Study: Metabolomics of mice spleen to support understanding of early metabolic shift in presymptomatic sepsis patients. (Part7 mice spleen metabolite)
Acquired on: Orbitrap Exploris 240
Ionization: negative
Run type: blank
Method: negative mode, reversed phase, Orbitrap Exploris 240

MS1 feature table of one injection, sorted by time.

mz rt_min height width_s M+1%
181.907 14.47 3.0e4 5 -
262.858 14.47 2.6e4 5 -
204.974 14.47 2.5e4 5 -
294.880 14.48 4.5e4 70 -
124.891 14.48 4.0e4 30 -
474.781 14.48 3.5e4 8 -
324.908 14.48 3.5e4 12 -
538.826 14.48 2.5e4 10 -
308.864 14.49 4.4e4 26 -
385.163 14.49 3.8e4 27 -
550.800 14.49 3.4e4 16 -
172.894 14.49 3.3e4 8 -
147.942 14.49 2.9e4 16 -
292.883 14.50 2.6e4 4 -
235.827 14.51 6.4e4 29 -
142.929 14.51 4.9e4 44 -
437.814 14.51 4.1e4 7 -
398.887 14.51 3.8e4 8 -
186.934 14.51 3.6e4 45 -
557.871 14.51 3.0e4 7 -
744.784 14.52 3.7e4 4 -
157.881 14.53 3.6e4 5 -
318.891 14.53 3.5e4 9 -
261.881 14.55 3.3e4 10 -
330.899 14.56 4.0e4 19 -
244.884 14.56 3.4e4 5 -
172.830 14.57 3.9e4 13 -
176.875 14.57 3.3e4 10 -
222.841 14.58 4.2e4 7 -
468.816 14.58 4.1e4 23 -
206.855 14.58 3.4e4 15 -
256.868 14.58 3.2e4 12 -
344.864 14.58 3.0e4 18 -
178.949 14.58 2.5e4 7 -
598.854 14.59 4.3e4 54 -
274.960 14.59 3.8e4 14 -
594.839 14.59 3.8e4 7 -
204.018 14.59 3.4e4 22 -
450.843 14.59 2.8e4 9 -
452.923 14.60 4.1e4 59 -
